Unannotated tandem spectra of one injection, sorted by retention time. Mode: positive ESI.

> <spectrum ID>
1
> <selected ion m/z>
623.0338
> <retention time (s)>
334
106.053, 69; 127.991, 59; 161.057, 63; 207.102, 56
269.935, 78; 291.945, 85; 324.836, 54; 329.240, 56
349.932, 51; 366.109, 57; 371.963, 62; 373.030, 51
446.879, 52; 460.897, 52; 465.947, 71; 471.071, 72
502.783, 64; 502.907, 56; 540.013, 95; 558.018, 52
621.529, 76; 623.028, 100

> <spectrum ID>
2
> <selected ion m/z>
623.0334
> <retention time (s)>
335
123.937, 51; 186.911, 64; 236.149, 64; 288.920, 53
323.183, 57; 337.096, 46; 351.861, 43; 365.086, 71
365.132, 62; 375.087, 56; 389.448, 56; 413.277, 48
448.978, 50; 469.187, 51; 469.325, 52; 476.992, 67
478.026, 63; 492.000, 46; 544.359, 56; 576.293, 55
583.449, 48; 623.032, 100

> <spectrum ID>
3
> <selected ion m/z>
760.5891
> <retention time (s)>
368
157.093, 14; 184.073, 100; 184.103, 12; 185.081, 14
209.107, 10; 218.081, 12; 273.050, 9; 296.946, 11
324.252, 13; 385.125, 10; 447.101, 9; 450.306, 10
457.136, 13; 475.118, 10; 482.867, 9; 528.996, 10
531.876, 9; 573.205, 16; 618.975, 9; 620.965, 10
657.781, 9; 758.591, 10

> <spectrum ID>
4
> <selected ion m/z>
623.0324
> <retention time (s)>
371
184.055, 62; 285.007, 60; 307.106, 49; 314.892, 54
350.896, 62; 351.208, 56; 370.844, 60; 383.324, 58
408.980, 45; 415.065, 58; 416.975, 49; 435.969, 52
455.997, 56; 480.781, 48; 502.025, 50; 507.093, 48
517.048, 62; 519.057, 46; 522.950, 50; 540.008, 53
607.313, 50; 623.035, 100

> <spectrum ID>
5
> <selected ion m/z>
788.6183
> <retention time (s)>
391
99.108, 6; 171.077, 10; 184.072, 100; 186.074, 14
204.081, 9; 217.043, 6; 479.322, 7; 484.332, 6
490.872, 6; 504.344, 7; 504.893, 6; 517.284, 7
521.329, 6; 557.081, 6; 563.055, 6; 603.549, 12
605.018, 6; 605.547, 11; 606.564, 8; 646.632, 7
730.876, 6; 786.641, 7

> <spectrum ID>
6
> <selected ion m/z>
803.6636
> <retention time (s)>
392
104.109, 10; 184.073, 100; 185.075, 14; 186.072, 8
186.183, 8; 195.801, 10; 203.117, 11; 206.100, 7
245.097, 11; 311.136, 9; 318.157, 9; 385.211, 6
423.160, 10; 430.058, 8; 473.885, 7; 479.327, 8
497.138, 6; 545.176, 7; 551.488, 8; 621.361, 7
649.472, 8; 687.622, 8

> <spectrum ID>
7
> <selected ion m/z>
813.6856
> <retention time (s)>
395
125.001, 6; 132.988, 6; 174.876, 4; 184.072, 100
185.075, 19; 284.141, 6; 311.725, 5; 322.055, 4
512.884, 6; 537.281, 4; 551.487, 5; 551.522, 8
552.504, 4; 577.548, 4; 580.557, 4; 584.766, 5
588.377, 5; 588.840, 4; 614.950, 4; 712.054, 5
719.020, 5; 811.667, 4

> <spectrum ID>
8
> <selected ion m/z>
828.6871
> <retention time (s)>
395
120.079, 9; 184.033, 7; 184.071, 100; 185.078, 7
204.083, 7; 252.270, 7; 264.268, 10; 297.141, 7
337.914, 8; 356.796, 7; 385.386, 12; 463.311, 8
474.070, 10; 563.914, 7; 574.557, 7; 575.558, 7
593.010, 6; 593.577, 7; 631.627, 6; 632.655, 10
687.626, 6; 810.664, 7

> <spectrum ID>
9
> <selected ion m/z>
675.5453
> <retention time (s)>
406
120.014, 9; 126.053, 8; 177.049, 8; 184.072, 100
185.076, 7; 194.804, 7; 265.255, 7; 293.224, 7
311.255, 7; 337.205, 9; 339.161, 10; 359.950, 7
408.221, 9; 427.313, 11; 433.855, 7; 475.665, 10
520.984, 8; 540.234, 10; 559.105, 7; 582.850, 8
618.960, 7; 637.896, 8

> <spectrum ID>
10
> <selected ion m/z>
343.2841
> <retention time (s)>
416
105.032, 17; 111.119, 16; 112.990, 18; 118.090, 17
119.073, 16; 125.013, 16; 146.988, 19; 169.192, 16
170.025, 16; 184.071, 23; 191.092, 19; 210.968, 17
226.181, 17; 227.190, 16; 264.270, 40; 278.251, 17
284.326, 18; 286.305, 100; 296.100, 21; 296.295, 21
341.202, 32; 341.264, 36

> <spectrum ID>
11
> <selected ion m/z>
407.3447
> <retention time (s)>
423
125.070, 12; 140.068, 13; 176.938, 13; 184.073, 100
187.033, 12; 193.057, 12; 201.116, 12; 264.268, 51
264.304, 12; 265.265, 14; 271.246, 14; 301.264, 12
309.063, 14; 323.215, 14; 328.170, 14; 331.205, 17
341.258, 12; 344.088, 13; 369.976, 12; 399.178, 13
405.142, 12; 405.295, 20

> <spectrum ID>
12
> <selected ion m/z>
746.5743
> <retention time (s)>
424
138.059, 9; 168.066, 7; 184.072, 100; 186.077, 6
263.248, 8; 264.264, 7; 265.281, 8; 267.065, 6
308.295, 7; 335.212, 6; 339.290, 8; 364.779, 6
392.287, 7; 421.228, 6; 503.992, 6; 505.421, 6
603.533, 20; 604.541, 11; 605.553, 35; 606.556, 13
607.552, 11; 624.611, 6

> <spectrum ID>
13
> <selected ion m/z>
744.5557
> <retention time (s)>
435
98.060, 6; 121.105, 7; 138.054, 16; 144.067, 6
153.129, 6; 184.072, 100; 205.088, 6; 264.248, 8
265.251, 5; 304.274, 6; 306.278, 7; 307.279, 6
325.274, 8; 350.944, 6; 366.143, 7; 602.538, 6
603.530, 41; 603.601, 6; 604.538, 27; 605.553, 18
614.635, 6; 621.607, 6

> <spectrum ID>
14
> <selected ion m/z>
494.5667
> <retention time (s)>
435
104.111, 9; 121.101, 8; 149.112, 8; 168.105, 8
176.153, 8; 181.025, 10; 184.946, 9; 238.999, 7
243.290, 7; 248.013, 7; 253.130, 8; 271.089, 8
302.153, 12; 335.126, 7; 344.989, 7; 357.973, 8
376.058, 7; 418.223, 7; 442.787, 9; 449.286, 9
492.477, 10; 494.565, 100

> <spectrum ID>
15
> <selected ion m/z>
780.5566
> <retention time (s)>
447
97.100, 10; 138.054, 9; 146.981, 15; 184.072, 100
185.077, 21; 186.191, 10; 189.152, 11; 197.233, 10
321.245, 10; 335.200, 10; 337.282, 10; 341.303, 10
389.299, 11; 416.322, 9; 597.485, 16; 598.498, 16
604.519, 10; 721.486, 10; 722.478, 13; 723.493, 10
725.533, 10; 780.553, 16

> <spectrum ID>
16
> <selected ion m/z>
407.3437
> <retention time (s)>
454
125.000, 7; 132.101, 10; 149.136, 7; 176.066, 8
184.072, 100; 185.075, 18; 195.115, 8; 260.097, 7
263.087, 9; 264.268, 62; 273.957, 7; 278.261, 10
287.927, 7; 295.198, 9; 313.209, 16; 323.208, 8
323.262, 7; 332.216, 9; 345.403, 7; 361.245, 8
363.300, 7; 386.757, 7

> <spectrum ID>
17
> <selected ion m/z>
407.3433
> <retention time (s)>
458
113.964, 8; 130.050, 8; 152.046, 10; 164.108, 10
166.065, 9; 171.038, 9; 184.071, 100; 185.077, 17
186.075, 9; 191.106, 9; 264.269, 52; 265.271, 14
267.113, 10; 274.961, 9; 303.151, 10; 309.175, 7
331.217, 16; 337.205, 9; 339.224, 10; 361.267, 9
369.399, 8; 405.259, 12

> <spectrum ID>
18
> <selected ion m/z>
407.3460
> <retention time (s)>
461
114.091, 11; 119.090, 13; 125.001, 19; 174.989, 10
180.958, 10; 184.073, 96; 184.100, 10; 185.072, 23
186.080, 10; 264.267, 100; 265.269, 28; 291.245, 9
292.288, 11; 295.202, 13; 307.043, 9; 313.205, 20
331.216, 11; 344.217, 10; 348.958, 9; 357.262, 13
362.970, 10; 379.256, 9

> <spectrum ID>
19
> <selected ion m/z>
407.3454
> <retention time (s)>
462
95.092, 9; 109.102, 8; 118.082, 7; 122.072, 10
125.000, 8; 135.117, 10; 184.072, 100; 184.824, 8
185.074, 7; 221.216, 12; 224.165, 10; 264.267, 42
265.273, 15; 267.103, 7; 292.301, 8; 331.212, 22
355.206, 14; 361.097, 7; 377.272, 7; 385.788, 7
393.384, 7; 394.291, 9

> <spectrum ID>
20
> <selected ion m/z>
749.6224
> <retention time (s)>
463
109.108, 5; 138.052, 6; 145.104, 4; 153.092, 4
168.061, 6; 184.072, 100; 185.074, 9; 186.074, 8
204.085, 8; 267.263, 4; 291.235, 4; 307.286, 4
308.290, 5; 331.093, 4; 361.276, 16; 375.279, 4
392.293, 5; 604.531, 4; 605.552, 19; 606.553, 11
607.551, 7; 746.633, 6

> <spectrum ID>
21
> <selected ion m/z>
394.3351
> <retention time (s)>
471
91.060, 14; 125.004, 17; 125.097, 12; 184.071, 100
184.106, 17; 218.166, 15; 237.127, 15; 250.247, 12
264.268, 60; 265.268, 29; 266.271, 22; 269.115, 12
296.049, 12; 321.199, 13; 327.201, 13; 329.218, 12
333.285, 12; 337.234, 12; 343.185, 14; 348.216, 13
354.199, 14; 354.296, 12

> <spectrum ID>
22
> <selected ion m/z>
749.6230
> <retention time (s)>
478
63.935, 3; 137.133, 4; 168.066, 5; 182.811, 3
184.001, 3; 184.072, 100; 185.074, 11; 186.079, 6
195.009, 3; 204.087, 5; 264.267, 4; 308.294, 3
361.274, 7; 387.297, 5; 392.285, 3; 495.564, 4
540.484, 3; 605.549, 11; 606.555, 6; 607.565, 4
648.621, 4; 710.384, 3

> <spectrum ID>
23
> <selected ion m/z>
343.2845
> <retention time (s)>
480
107.091, 12; 122.061, 13; 129.072, 15; 151.153, 11
153.124, 10; 164.080, 14; 184.072, 22; 205.045, 10
209.156, 11; 234.000, 10; 256.270, 10; 264.271, 16
283.127, 10; 283.254, 10; 286.132, 14; 286.308, 100
299.269, 11; 300.323, 10; 301.141, 10; 302.137, 11
308.141, 9; 341.263, 23

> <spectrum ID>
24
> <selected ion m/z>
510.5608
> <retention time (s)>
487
135.113, 10; 138.175, 11; 184.076, 12; 242.057, 14
247.246, 10; 255.286, 12; 286.307, 16; 307.224, 11
319.215, 13; 345.727, 13; 371.277, 17; 381.353, 11
406.808, 11; 408.429, 10; 419.145, 13; 478.322, 10
482.718, 17; 492.548, 27; 493.425, 11; 508.541, 35
508.581, 12; 510.558, 100

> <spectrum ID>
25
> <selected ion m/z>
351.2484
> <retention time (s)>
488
93.066, 6; 95.087, 9; 96.082, 10; 98.981, 9
105.068, 9; 107.083, 6; 121.029, 6; 124.999, 23
136.090, 7; 165.039, 9; 175.152, 6; 184.072, 100
186.077, 6; 187.085, 8; 225.100, 6; 233.076, 11
256.267, 7; 261.136, 9; 264.266, 12; 265.270, 16
331.176, 6; 336.359, 6

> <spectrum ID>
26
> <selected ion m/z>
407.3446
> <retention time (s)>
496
131.083, 7; 149.133, 6; 166.062, 7; 181.113, 6
184.072, 100; 198.228, 6; 239.158, 5; 264.266, 39
265.270, 14; 266.279, 6; 295.191, 6; 317.186, 5
326.357, 7; 331.215, 8; 343.299, 6; 359.151, 5
360.297, 6; 367.243, 6; 385.772, 6; 405.264, 7
405.291, 7; 405.327, 6

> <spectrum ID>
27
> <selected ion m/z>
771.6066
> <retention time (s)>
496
184.073, 100; 204.087, 13; 205.082, 11; 264.268, 8
308.117, 14; 340.289, 7; 358.029, 9; 366.128, 9
401.170, 9; 494.562, 7; 496.588, 10; 627.523, 10
627.585, 9; 629.556, 8; 633.570, 12; 699.679, 9
757.550, 9; 758.578, 8; 768.584, 19; 768.693, 8
769.599, 10; 771.614, 17

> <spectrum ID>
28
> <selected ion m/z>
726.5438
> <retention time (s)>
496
53.018, 12; 164.006, 12; 183.179, 12; 184.070, 100
185.074, 20; 186.129, 11; 188.079, 10; 263.248, 10
264.265, 9; 291.222, 9; 306.277, 16; 337.271, 25
339.322, 10; 364.259, 14; 365.265, 12; 392.284, 10
543.495, 19; 544.513, 11; 585.520, 13; 589.539, 10
666.479, 11; 667.488, 16

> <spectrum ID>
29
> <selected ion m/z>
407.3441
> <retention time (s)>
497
105.066, 8; 112.108, 7; 121.104, 7; 124.084, 8
128.123, 7; 162.946, 7; 166.062, 8; 184.072, 100
185.078, 14; 214.148, 7; 262.243, 8; 264.266, 48
265.269, 10; 305.248, 7; 306.190, 7; 331.215, 11
345.236, 7; 347.289, 8; 364.262, 8; 386.780, 8
391.386, 7; 405.295, 9

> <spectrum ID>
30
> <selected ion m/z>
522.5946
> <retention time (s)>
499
130.145, 10; 155.012, 12; 184.074, 27; 235.993, 8
258.014, 8; 258.272, 10; 265.265, 16; 295.198, 10
314.201, 8; 321.238, 9; 322.311, 10; 323.136, 9
324.134, 9; 332.219, 7; 343.222, 10; 345.191, 13
383.351, 12; 425.404, 10; 478.339, 11; 520.330, 12
520.581, 8; 522.596, 100

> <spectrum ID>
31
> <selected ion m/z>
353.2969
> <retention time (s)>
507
96.085, 9; 109.098, 8; 114.083, 10; 123.119, 10
125.004, 11; 130.951, 9; 141.131, 10; 158.967, 9
164.121, 8; 184.073, 100; 184.109, 9; 186.080, 8
197.191, 11; 213.106, 8; 223.086, 8; 228.072, 8
230.145, 7; 237.149, 10; 264.268, 37; 271.229, 10
295.112, 9; 351.179, 8

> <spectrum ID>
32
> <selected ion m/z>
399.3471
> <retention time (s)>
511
109.102, 14; 123.117, 16; 127.090, 13; 131.113, 12
149.094, 16; 184.074, 100; 247.234, 12; 250.253, 15
260.144, 15; 264.263, 29; 265.275, 12; 268.259, 12
295.191, 14; 305.286, 12; 319.191, 19; 320.188, 13
321.213, 15; 322.218, 16; 347.096, 16; 352.316, 13
371.254, 14; 397.333, 13

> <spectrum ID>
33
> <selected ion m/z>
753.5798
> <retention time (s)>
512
98.985, 5; 117.069, 5; 129.056, 5; 135.085, 5
146.979, 7; 168.063, 6; 184.073, 100; 186.074, 10
189.173, 6; 204.085, 9; 361.272, 22; 362.276, 10
363.281, 6; 387.290, 7; 392.297, 8; 573.492, 10
611.538, 10; 613.551, 6; 694.511, 8; 697.482, 6
711.377, 9; 753.585, 6

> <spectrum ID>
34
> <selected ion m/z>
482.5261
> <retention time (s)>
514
112.119, 10; 127.086, 14; 150.101, 11; 184.082, 13
196.009, 13; 205.128, 14; 230.244, 12; 240.266, 10
249.034, 10; 254.277, 29; 255.291, 13; 258.274, 28
259.293, 13; 310.347, 13; 310.690, 13; 312.318, 21
313.201, 19; 316.202, 13; 397.230, 10; 465.527, 13
468.735, 11; 482.529, 100

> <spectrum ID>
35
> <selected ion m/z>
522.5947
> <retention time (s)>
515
142.044, 8; 184.077, 17; 184.103, 8; 185.076, 10
197.158, 9; 207.022, 8; 213.003, 8; 235.175, 11
254.269, 9; 265.271, 9; 270.313, 15; 282.325, 11
295.153, 9; 311.227, 8; 337.198, 11; 365.268, 8
384.816, 8; 409.088, 8; 498.272, 16; 501.958, 9
520.570, 11; 522.597, 100

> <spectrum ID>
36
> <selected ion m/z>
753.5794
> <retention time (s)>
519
109.100, 4; 138.056, 6; 144.063, 5; 146.980, 10
168.065, 6; 184.073, 100; 186.074, 5; 339.285, 6
361.269, 10; 362.276, 6; 392.294, 4; 489.345, 4
573.484, 6; 611.534, 5; 613.556, 5; 694.508, 6
695.508, 6; 697.483, 6; 709.368, 8; 711.385, 7
712.385, 6; 753.584, 7

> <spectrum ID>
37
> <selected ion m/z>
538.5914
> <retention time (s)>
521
234.146, 6; 282.313, 16; 286.309, 6; 296.288, 7
315.347, 8; 321.238, 8; 322.211, 7; 337.183, 8
357.232, 7; 397.372, 8; 442.447, 7; 446.122, 6
451.318, 7; 489.679, 7; 496.543, 6; 504.357, 7
505.348, 8; 520.581, 17; 521.587, 9; 536.561, 6
536.612, 17; 538.590, 100

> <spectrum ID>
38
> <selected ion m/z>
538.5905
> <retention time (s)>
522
109.100, 11; 130.127, 10; 177.125, 8; 184.067, 17
237.222, 12; 282.281, 9; 282.318, 20; 286.305, 22
288.186, 10; 321.202, 9; 337.274, 10; 352.390, 9
366.230, 11; 366.348, 10; 375.209, 9; 397.366, 10
398.382, 13; 423.724, 12; 429.831, 9; 431.386, 9
536.608, 21; 538.591, 100

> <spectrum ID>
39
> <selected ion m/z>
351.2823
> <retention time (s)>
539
87.096, 9; 109.106, 11; 119.086, 10; 124.997, 10
131.088, 11; 176.119, 9; 184.072, 100; 185.078, 8
186.048, 10; 199.021, 9; 208.208, 12; 217.111, 14
217.196, 11; 227.199, 9; 264.268, 19; 272.255, 10
279.257, 11; 280.104, 9; 303.268, 10; 305.214, 9
307.168, 9; 315.185, 11

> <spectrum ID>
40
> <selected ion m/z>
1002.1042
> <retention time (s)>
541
175.131, 6; 206.088, 6; 309.283, 7; 378.289, 6
383.165, 6; 425.231, 6; 443.263, 6; 482.543, 6
494.565, 100; 495.565, 67; 495.662, 7; 496.576, 15
497.563, 6; 502.907, 7; 640.660, 6; 660.644, 7
718.518, 7; 742.594, 8; 784.634, 8; 785.589, 7
808.566, 9; 832.596, 7

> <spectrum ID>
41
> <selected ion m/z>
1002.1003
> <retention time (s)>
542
86.095, 11; 126.106, 7; 259.235, 7; 361.256, 7
403.311, 8; 478.321, 8; 494.565, 100; 495.507, 8
495.569, 40; 496.562, 13; 500.302, 8; 523.609, 7
682.460, 9; 711.364, 8; 734.545, 8; 742.578, 7
757.547, 14; 761.632, 7; 784.581, 8; 796.643, 7
813.621, 9; 853.664, 8

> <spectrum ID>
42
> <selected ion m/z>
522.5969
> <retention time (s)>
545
98.985, 3; 121.066, 4; 130.159, 3; 136.083, 3
164.152, 4; 185.070, 4; 199.046, 4; 258.269, 3
268.294, 3; 270.312, 6; 272.288, 3; 282.335, 3
286.310, 3; 295.106, 3; 308.134, 5; 378.370, 3
387.289, 3; 464.523, 4; 505.523, 3; 520.394, 3
520.577, 10; 522.597, 100

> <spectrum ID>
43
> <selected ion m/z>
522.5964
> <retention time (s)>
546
105.072, 4; 137.091, 4; 215.176, 5; 226.250, 5
231.120, 4; 239.198, 4; 241.192, 5; 257.267, 4
265.274, 3; 268.297, 5; 269.295, 4; 279.140, 4
286.308, 4; 293.305, 6; 349.883, 5; 446.370, 4
466.496, 5; 477.270, 4; 482.522, 4; 520.371, 4
520.576, 5; 522.597, 100

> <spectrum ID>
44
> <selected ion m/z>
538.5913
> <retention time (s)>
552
130.045, 5; 136.122, 4; 140.063, 5; 155.009, 4
164.108, 5; 177.107, 5; 178.129, 4; 252.266, 4
268.287, 5; 270.339, 4; 282.313, 20; 283.315, 7
284.272, 4; 286.308, 8; 292.186, 5; 331.310, 4
367.273, 4; 520.588, 8; 521.568, 4; 536.355, 4
536.611, 12; 538.592, 100

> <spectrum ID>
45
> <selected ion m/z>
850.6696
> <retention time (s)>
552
98.983, 9; 124.966, 10; 184.072, 100; 185.073, 7
285.043, 7; 309.203, 7; 494.566, 20; 495.559, 11
575.491, 8; 584.400, 6; 686.496, 7; 760.570, 7
783.412, 6; 783.577, 7; 793.622, 8; 794.602, 9
795.588, 6; 808.015, 12; 829.677, 6; 848.564, 6
848.649, 8; 850.676, 14

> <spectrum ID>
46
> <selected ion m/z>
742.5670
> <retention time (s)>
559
95.092, 3; 146.981, 4; 147.118, 2; 180.039, 2
184.072, 100; 184.127, 2; 185.073, 4; 197.228, 2
287.307, 3; 306.284, 4; 337.282, 2; 537.526, 3
556.508, 4; 600.512, 4; 600.543, 4; 603.534, 18
604.538, 7; 605.548, 9; 681.488, 3; 683.502, 11
684.505, 3; 742.565, 6

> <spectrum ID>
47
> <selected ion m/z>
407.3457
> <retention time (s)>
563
113.051, 13; 124.999, 12; 135.113, 11; 149.131, 10
153.053, 11; 161.074, 11; 161.128, 13; 177.162, 10
179.115, 11; 184.072, 100; 213.238, 10; 217.017, 12
262.249, 13; 264.267, 55; 265.275, 11; 361.226, 13
361.264, 10; 364.259, 10; 370.359, 10; 389.208, 10
389.342, 11; 405.340, 21

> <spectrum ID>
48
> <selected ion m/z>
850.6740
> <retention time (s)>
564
184.072, 100; 184.112, 10; 184.187, 12; 185.075, 20
186.076, 16; 338.335, 11; 457.260, 12; 463.247, 13
494.567, 47; 495.566, 24; 511.580, 10; 523.615, 11
711.609, 10; 762.626, 10; 783.561, 12; 787.759, 10
793.604, 14; 808.004, 11; 809.018, 11; 846.712, 13
848.672, 11; 850.681, 23

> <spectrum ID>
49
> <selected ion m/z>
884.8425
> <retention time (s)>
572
173.121, 8; 184.072, 31; 186.075, 6; 234.195, 6
241.077, 6; 283.021, 27; 317.065, 7; 353.215, 6
375.286, 14; 378.298, 8; 415.345, 6; 436.671, 9
494.564, 100; 495.571, 39; 496.562, 12; 589.496, 7
629.549, 7; 770.573, 7; 823.672, 6; 843.972, 6
881.731, 6; 882.757, 13

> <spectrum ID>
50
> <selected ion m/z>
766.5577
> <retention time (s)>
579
145.054, 9; 184.072, 100; 185.075, 32; 186.079, 15
341.305, 13; 389.349, 8; 494.567, 14; 495.574, 9
508.544, 19; 509.544, 10; 511.573, 9; 625.516, 27
626.514, 9; 627.530, 46; 628.542, 12; 756.554, 19
762.499, 9; 762.594, 33; 763.508, 19; 763.604, 39
764.609, 15; 766.560, 16

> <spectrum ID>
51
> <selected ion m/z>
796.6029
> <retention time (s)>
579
167.186, 15; 184.072, 100; 343.167, 14; 508.546, 77
509.543, 63; 510.549, 17; 651.524, 14; 675.606, 13
712.377, 13; 725.577, 14; 734.564, 19; 735.525, 12
753.583, 13; 755.369, 13; 780.538, 16; 782.558, 15
783.565, 17; 792.587, 18; 792.631, 13; 793.587, 18
794.573, 29; 794.608, 23

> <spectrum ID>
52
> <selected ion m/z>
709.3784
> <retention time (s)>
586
95.087, 5; 104.111, 5; 111.119, 5; 141.140, 4
153.095, 5; 184.072, 100; 184.102, 4; 185.076, 25
186.078, 18; 202.102, 4; 202.121, 5; 236.907, 4
239.143, 5; 288.102, 4; 294.181, 4; 321.245, 4
510.541, 5; 510.573, 5; 522.582, 4; 565.557, 8
605.365, 4; 643.526, 5

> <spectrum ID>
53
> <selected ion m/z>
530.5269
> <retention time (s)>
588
138.089, 5; 151.030, 7; 196.179, 6; 221.071, 6
246.088, 6; 255.119, 6; 259.078, 5; 273.102, 6
283.147, 6; 286.310, 8; 298.201, 8; 319.040, 5
333.198, 6; 359.204, 5; 383.351, 6; 399.798, 8
445.388, 7; 488.369, 6; 520.172, 8; 527.579, 6
528.547, 6; 530.525, 100

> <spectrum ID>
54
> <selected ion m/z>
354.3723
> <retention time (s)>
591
95.087, 13; 96.082, 15; 98.986, 20; 101.073, 12
111.048, 12; 125.001, 12; 151.114, 10; 151.165, 11
158.959, 10; 184.073, 100; 254.168, 11; 256.259, 13
259.136, 12; 264.268, 87; 264.299, 11; 265.271, 24
265.300, 14; 266.283, 11; 284.294, 54; 285.291, 21
299.158, 13; 354.370, 33

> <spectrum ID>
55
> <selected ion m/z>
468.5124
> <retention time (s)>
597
109.104, 13; 123.082, 12; 123.115, 11; 125.082, 17
162.136, 10; 165.131, 11; 169.122, 12; 192.988, 16
226.249, 12; 228.090, 10; 230.246, 16; 240.270, 39
254.285, 24; 258.282, 13; 281.094, 11; 296.336, 12
425.203, 15; 433.391, 11; 451.514, 11; 465.517, 11
466.534, 27; 468.513, 100

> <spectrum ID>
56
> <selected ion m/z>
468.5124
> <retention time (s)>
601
97.064, 7; 128.150, 6; 135.117, 6; 139.027, 7
181.046, 7; 196.079, 6; 230.247, 6; 239.158, 7
240.265, 12; 241.264, 9; 244.265, 10; 254.279, 14
255.289, 13; 258.276, 9; 265.038, 9; 268.291, 8
287.148, 7; 413.192, 6; 433.424, 7; 450.496, 10
466.545, 11; 468.515, 100

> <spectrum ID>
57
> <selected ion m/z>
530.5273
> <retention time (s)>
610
97.070, 4; 132.099, 4; 137.128, 3; 165.085, 3
178.161, 3; 249.091, 3; 327.180, 4; 347.226, 5
359.226, 3; 391.270, 3; 411.126, 3; 437.373, 4
443.359, 4; 447.383, 3; 484.384, 5; 485.422, 3
486.455, 3; 505.550, 3; 527.428, 4; 527.570, 3
528.547, 9; 530.526, 100

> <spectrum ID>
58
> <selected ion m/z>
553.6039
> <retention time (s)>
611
128.141, 23; 132.101, 23; 135.120, 20; 157.060, 23
193.120, 22; 239.239, 20; 240.269, 22; 254.280, 88
266.279, 24; 282.313, 49; 295.181, 22; 324.363, 21
327.228, 20; 365.158, 20; 464.523, 43; 492.550, 58
506.561, 23; 508.541, 63; 509.549, 100; 510.550, 26
550.633, 65; 551.631, 45

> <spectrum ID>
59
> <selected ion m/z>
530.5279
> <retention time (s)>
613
111.079, 4; 122.098, 4; 137.133, 4; 153.092, 6
164.029, 4; 165.108, 4; 166.165, 4; 205.196, 5
241.167, 5; 249.078, 4; 268.299, 4; 277.141, 4
290.097, 4; 321.153, 5; 349.278, 4; 390.260, 4
487.416, 4; 493.302, 4; 522.292, 3; 528.402, 4
528.551, 19; 530.527, 100

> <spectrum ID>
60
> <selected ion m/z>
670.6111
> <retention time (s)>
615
109.104, 8; 124.090, 8; 133.085, 10; 134.100, 10
148.094, 11; 160.077, 9; 163.122, 8; 164.082, 8
164.113, 8; 165.112, 26; 166.097, 37; 167.100, 9
177.115, 9; 237.115, 9; 458.403, 9; 483.525, 8
493.567, 8; 538.582, 17; 667.405, 10; 667.582, 8
668.646, 10; 670.614, 100

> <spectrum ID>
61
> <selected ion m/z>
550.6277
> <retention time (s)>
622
162.065, 13; 254.284, 29; 266.276, 19; 266.293, 12
268.298, 17; 282.314, 40; 283.315, 13; 296.332, 10
310.316, 13; 313.181, 35; 464.517, 11; 492.546, 55
493.554, 20; 506.568, 12; 507.588, 11; 508.544, 100
509.549, 40; 510.556, 22; 533.551, 16; 534.570, 18
548.285, 11; 550.629, 77

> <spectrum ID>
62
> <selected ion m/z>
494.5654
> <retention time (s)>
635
129.131, 2; 166.101, 2; 191.909, 2; 213.247, 2
240.268, 4; 242.287, 3; 244.262, 4; 254.283, 14
255.281, 2; 258.279, 2; 268.296, 8; 270.318, 2
271.326, 2; 280.304, 2; 282.313, 4; 283.315, 2
286.309, 3; 427.382, 2; 478.532, 9; 479.534, 2
492.557, 3; 494.566, 100

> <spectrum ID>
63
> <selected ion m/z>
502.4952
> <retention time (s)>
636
111.084, 35; 122.095, 33; 123.115, 29; 137.072, 28
139.079, 35; 144.108, 26; 149.133, 29; 155.121, 29
160.087, 28; 162.062, 33; 226.256, 37; 238.108, 27
238.151, 30; 252.229, 29; 261.256, 30; 286.312, 52
299.118, 27; 382.406, 28; 457.421, 29; 458.367, 43
500.415, 26; 500.519, 100

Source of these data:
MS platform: maXis
Run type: blank
Title: WinCF pH Experiment Dec 2015
